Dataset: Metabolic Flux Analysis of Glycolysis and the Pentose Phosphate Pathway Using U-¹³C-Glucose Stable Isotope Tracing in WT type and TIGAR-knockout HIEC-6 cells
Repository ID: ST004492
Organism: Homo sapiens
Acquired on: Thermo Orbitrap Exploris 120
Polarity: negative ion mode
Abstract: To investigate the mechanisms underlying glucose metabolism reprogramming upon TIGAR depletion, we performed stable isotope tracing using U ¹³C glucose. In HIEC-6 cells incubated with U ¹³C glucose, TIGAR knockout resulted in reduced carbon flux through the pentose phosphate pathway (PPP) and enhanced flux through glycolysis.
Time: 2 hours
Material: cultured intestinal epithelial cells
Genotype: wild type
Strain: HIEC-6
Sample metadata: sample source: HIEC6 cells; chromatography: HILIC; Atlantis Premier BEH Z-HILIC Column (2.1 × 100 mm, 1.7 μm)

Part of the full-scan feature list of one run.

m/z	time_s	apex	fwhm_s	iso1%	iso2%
1008.9695	259	5.1e5	7	-	-
803.9621	259	2.8e5	6	-	-
209.0044	259	2.1e5	7	-	-
839.4616	259	2.0e5	4	-	-
915.4875	260	2.8e5	5	-	-
650.0127	260	2.1e5	7	-	-
750.9799	260	5.2e5	3	-	-
305.0116	260	3.1e5	5	-	-
236.9712	260	1.6e6	7	12	-
410.0479	260	7.4e5	7	-	-
236.9769	260	5.7e5	12	-	-
400.9768	260	3.5e5	10	-	-
920.0456	260	1.9e5	4	-	-
492.0510	261	1.1e6	7	17	-
247.0451	261	3.3e5	7	-	-
820.0633	261	6.4e5	5	-	-
902.0663	261	3.5e5	4	-	-
201.0255	261	1.0e6	8	-	-
738.0601	261	7.1e5	7	32	-
792.4835	261	2.2e5	6	-	-
575.0573	261	1.9e5	5	-	-
190.9859	262	2.7e5	13	-	-
387.0073	262	2.4e5	4	-	-
984.0688	262	2.4e5	4	-	-
236.9712	262	1.5e6	1	-	-
574.0539	262	9.9e5	6	-	-
656.0570	262	9.4e5	6	-	-
141.0132	262	7.4e5	3	-	-
778.9920	262	2.7e5	6	-	-
235.9793	262	2.8e5	8	-	-
328.0449	263	3.8e5	7	-	-
119.0170	263	6.0e5	4	-	-
668.9524	263	2.0e5	9	-	-
201.0255	263	9.2e5	1	-	-
100.0404	263	2.8e5	6	-	-
751.9536	263	2.5e5	10	-	-
387.0093	263	2.0e5	3	-	-
833.9572	263	2.9e5	11	-	-
216.0990	264	2.7e5	3	-	-
116.0717	264	1.9e5	6	-	-
249.0163	264	2.4e5	6	-	-
200.0540	264	1.0e6	6	-	-
844.9636	264	3.5e5	11	-	-
750.9559	264	2.0e5	11	-	-
116.9725	265	8.4e5	2	-	-
118.0510	265	1.3e6	3	-	-
119.0170	265	1.0e6	2	6	-
223.0279	265	6.0e5	5	-	-
141.0204	265	4.0e5	3	-	-
762.9607	265	2.5e5	8	-	-
143.9914	266	4.4e5	6	-	-
116.9285	266	1.9e6	1	-	-
142.0205	266	1.8e6	1	2	-
119.0170	266	1.0e6	1	-	-
208.1190	266	3.2e5	3	-	-
335.1477	266	2.3e5	10	-	-
114.9493	267	2.7e5	6	-	-
88.0404	267	1.1e6	1	-	-
85.0043	267	3.9e5	6	-	-
208.1190	267	3.5e5	1	-	-
83.0251	267	2.8e5	6	-	-
154.0621	267	2.1e5	1	-	-
221.0307	267	7.9e5	4	8	69
402.0370	267	6.2e5	2	9	-
290.0882	267	5.7e5	5	-	-
106.9808	267	4.9e5	1	-	-
566.0432	267	4.4e5	2	-	-
195.0509	267	4.1e5	1	15	-
648.0462	267	3.7e5	2	-	-
170.0435	267	3.3e5	2	-	-
672.0073	267	2.8e5	2	12	-
754.0104	267	2.3e5	2	28	-
200.0565	267	2.1e5	4	-	-
166.9837	267	2.1e5	5	-	-
836.0138	267	2.0e5	2	30	-
171.0387	268	1.0e6	1	-	-
320.0340	268	6.7e5	2	11	-
261.0526	268	4.2e5	2	-	-
484.0401	268	3.9e5	2	-	-
109.0406	268	3.4e5	1	-	-
238.0309	268	3.4e5	2	-	-
185.0543	268	3.1e5	1	-	-
189.9656	268	2.4e5	2	-	-
203.0285	268	2.3e5	5	-	-
159.0023	268	2.2e5	1	-	-
250.9846	268	2.2e5	2	-	-
88.0404	268	1.5e6	2	-	-
215.0650	268	5.7e5	2	-	-
196.9943	268	4.7e5	2	-	-
178.9837	268	2.5e5	2	-	-
188.9839	268	2.3e5	3	-	-
118.0510	268	1.9e6	3	5	-
256.0915	268	1.0e6	1	-	-
335.0895	268	7.6e5	2	12	-
154.9474	268	4.9e5	2	-	-
172.9579	268	3.4e5	3	-	-
417.0920	268	2.7e5	2	-	-
637.0803	268	2.3e5	1	-	-
298.1297	268	2.0e5	7	-	-
332.0898	269	1.1e6	2	-	-
257.0755	269	6.7e5	1	-	-
101.0719	269	6.3e5	1	-	-
487.1781	269	5.4e5	2	-	-
473.0741	269	3.8e5	2	-	-
555.0774	269	3.0e5	1	-	-
495.0561	269	2.8e5	2	-	-
314.1102	269	1.3e6	1	-	-
194.9058	269	1.1e6	3	-	-
203.0205	269	9.8e5	5	-	-
322.1132	269	6.1e5	5	-	-
251.0633	269	3.1e5	2	-	-
303.0810	269	2.6e5	2	-	-
503.1441	269	2.4e5	4	-	-
405.1425	269	2.0e5	1	-	-
154.0622	269	1.4e6	5	-	-
106.9808	269	1.2e6	2	-	-
421.1375	269	8.4e5	2	19	-
275.0320	269	3.6e5	2	-	-
78.2785	269	2.2e5	2	-	-
262.9981	269	2.1e5	4	-	-
262.0005	269	5.4e5	4	-	-
813.2212	269	4.8e5	3	-	-
589.1886	269	4.0e5	2	-	-
757.2393	269	3.2e5	2	-	-
585.1486	269	2.9e5	3	-	-
646.1732	269	2.4e5	3	-	-
314.1103	270	1.5e6	3	-	-
237.0915	270	7.9e5	15	12	-
295.1022	270	5.3e5	4	-	-
228.0683	270	5.2e5	5	-	-
335.0950	270	3.7e5	4	-	-
671.1953	270	2.3e5	3	-	-
429.0537	270	2.3e5	3	-	-
107.0251	270	2.1e5	3	-	-
395.1160	270	1.4e6	4	19	-
731.2180	270	9.9e5	2	25	-
348.0484	270	7.0e5	3	-	-
493.1198	270	5.0e5	2	-	-
82.0298	270	5.0e5	3	-	-
101.9338	270	4.3e5	2	-	-
99.0564	270	3.8e5	2	-	-
199.9863	270	3.3e5	4	-	-
132.9235	270	3.2e5	1	-	-
116.9209	270	2.2e5	2	-	-
839.2453	270	1.9e5	3	-	-
649.2150	270	1.9e6	2	25	-
101.0720	270	1.7e6	3	8	-
203.0866	270	1.6e6	4	-	-
563.1671	270	1.4e6	3	15	-
182.9867	270	1.4e6	2	-	-
115.9207	270	1.4e6	2	-	-
84.0455	270	1.4e6	3	-	-
817.2662	270	1.2e6	2	28	-
347.0506	270	9.9e5	2	14	29
899.2690	270	5.9e5	2	31	-
245.9715	270	5.9e5	5	-	-
985.3166	270	5.9e5	2	42	-
99.9496	270	4.7e5	2	-	-
98.0248	270	3.4e5	3	-	-
164.9762	270	2.5e5	2	-	-
539.1226	270	2.3e5	2	-	-
200.9973	270	2.1e5	2	-	-
332.0198	270	2.1e5	2	-	-
97.0407	270	2.1e5	3	-	-
146.0589	270	1.7e6	4	-	-
243.9761	270	1.4e6	5	-	-
125.0357	270	8.8e5	3	-	-
201.0710	270	7.6e5	4	-	-
494.1173	270	5.5e5	3	25	-
330.0242	270	3.9e5	3	-	-
329.0870	270	3.2e5	4	-	-
662.1691	270	2.8e5	2	-	-
661.1707	270	2.0e5	2	-	-
238.9128	270	1.9e5	3	-	-
244.9740	271	1.4e6	4	-	-
98.9491	271	4.6e5	2	-	-
82.9541	271	3.7e5	1	-	-
261.0026	271	3.8e5	4	-	-
981.2719	271	1.9e5	3	-	-
194.9058	271	1.3e6	2	-	-
477.1191	271	8.2e5	4	18	-
645.1701	271	8.0e5	3	-	-
727.1732	271	6.0e5	3	23	-
641.1253	271	5.5e5	2	-	-
357.0767	271	2.3e5	2	-	-
895.2236	271	2.1e5	3	-	-
559.1221	272	6.0e5	4	-	-
313.1035	272	4.2e5	1	18	-
499.1012	272	4.0e5	4	-	-
667.1513	272	2.2e5	4	-	-
150.0172	272	2.1e5	4	-	-
286.1020	272	1.4e6	2	11	-
391.0710	272	5.2e5	4	-	-
309.0681	272	5.0e5	5	-	-
205.0175	272	3.5e5	4	-	-
581.1045	272	3.4e5	2	-	-
417.0982	272	3.2e5	2	-	-
809.1767	272	3.0e5	2	31	-
257.0755	272	2.3e5	2	-	-
117.9287	272	7.8e5	4	-	-
